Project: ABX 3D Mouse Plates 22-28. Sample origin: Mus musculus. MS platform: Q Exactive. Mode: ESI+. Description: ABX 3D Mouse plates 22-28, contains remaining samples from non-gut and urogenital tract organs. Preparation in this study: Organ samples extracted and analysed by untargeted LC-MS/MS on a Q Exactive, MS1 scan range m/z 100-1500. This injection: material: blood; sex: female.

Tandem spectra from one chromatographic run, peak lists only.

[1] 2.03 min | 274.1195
m/z 176.1432 (I 1000) m/z 274.1205 (I 499) m/z 150.1274 (I 133) m/z 232.9284 (I 81) m/z 125.0000 (I 54)

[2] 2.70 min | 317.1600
m/z 317.1595 (I 1000) m/z 299.1447 (I 416) m/z 215.0589 (I 132) m/z 86.0963 (I 77)

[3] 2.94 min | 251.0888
m/z 251.0886 (I 1000) m/z 84.9598 (I 102) m/z 230.8659 (I 102) m/z 130.0498 (I 93) m/z 131.0858 (I 92)
m/z 144.8722 (I 78)

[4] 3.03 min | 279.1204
m/z 279.1202 (I 1000) m/z 80.9478 (I 144) m/z 55.0184 (I 83) m/z 149.0234 (I 78) m/z 81.0334 (I 77)
m/z 169.1005 (I 75) m/z 84.0447 (I 65) m/z 93.0690 (I 64) m/z 57.0340 (I 62) m/z 56.9424 (I 51)

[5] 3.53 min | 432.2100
m/z 432.2050 (I 1000) m/z 212.4787 (I 97) m/z 96.5259 (I 97) m/z 147.9009 (I 92) m/z 69.7935 (I 89)
m/z 52.6663 (I 88) m/z 76.7449 (I 88) m/z 164.6884 (I 86) m/z 91.2827 (I 85) m/z 73.7710 (I 83)
m/z 64.2318 (I 76) m/z 58.7624 (I 75) m/z 59.8720 (I 75) m/z 56.7169 (I 74) m/z 62.7295 (I 72)

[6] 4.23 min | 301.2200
m/z 245.0480 (I 1000) m/z 157.1007 (I 955) m/z 131.0852 (I 933) m/z 217.1584 (I 782) m/z 187.1484 (I 749)
m/z 105.0693 (I 739) m/z 283.2052 (I 729) m/z 201.1632 (I 651) m/z 185.0968 (I 649) m/z 171.1163 (I 648)
m/z 265.1968 (I 598) m/z 67.0546 (I 582) m/z 117.0697 (I 570) m/z 253.0271 (I 567) m/z 119.0856 (I 522)
m/z 145.1014 (I 489) m/z 93.0703 (I 483) m/z 189.1260 (I 465) m/z 195.1148 (I 449) m/z 81.0699 (I 448)
m/z 71.0856 (I 433) m/z 60.9449 (I 395)

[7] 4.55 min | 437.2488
m/z 437.2532 (I 1000) m/z 419.2040 (I 66) m/z 340.7697 (I 50) m/z 173.1844 (I 45)

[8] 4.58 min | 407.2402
m/z 407.2447 (I 1000) m/z 389.2301 (I 28) m/z 170.8333 (I 19) m/z 78.9269 (I 19) m/z 93.0698 (I 19)
m/z 246.0693 (I 18) m/z 82.0380 (I 18) m/z 94.0121 (I 16)

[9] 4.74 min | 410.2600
m/z 410.2569 (I 1000) m/z 95.0851 (I 118) m/z 404.6870 (I 100) m/z 227.0325 (I 95) m/z 356.6607 (I 94)
m/z 151.1123 (I 88) m/z 67.0543 (I 83) m/z 81.0701 (I 82) m/z 77.0860 (I 75)

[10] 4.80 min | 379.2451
m/z 379.2465 (I 1000) m/z 239.1261 (I 36) m/z 347.7899 (I 33) m/z 305.0038 (I 31) m/z 65.0063 (I 27)

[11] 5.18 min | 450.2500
m/z 450.2534 (I 1000) m/z 239.0882 (I 57) m/z 72.9840 (I 44) m/z 147.0347 (I 42)

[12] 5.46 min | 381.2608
m/z 381.2614 (I 1000) m/z 95.0853 (I 35) m/z 298.7851 (I 28) m/z 90.0836 (I 28)

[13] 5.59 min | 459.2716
m/z 459.2708 (I 1000) m/z 119.0856 (I 135) m/z 183.0417 (I 47) m/z 259.7672 (I 40) m/z 132.0433 (I 38)

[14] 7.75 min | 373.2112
m/z 373.2107 (I 1000) m/z 220.7560 (I 29) m/z 204.0768 (I 27) m/z 174.8590 (I 24) m/z 95.0935 (I 24)

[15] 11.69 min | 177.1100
m/z 177.1131 (I 1000) m/z 89.0597 (I 975) m/z 136.0866 (I 93) m/z 120.9763 (I 70)
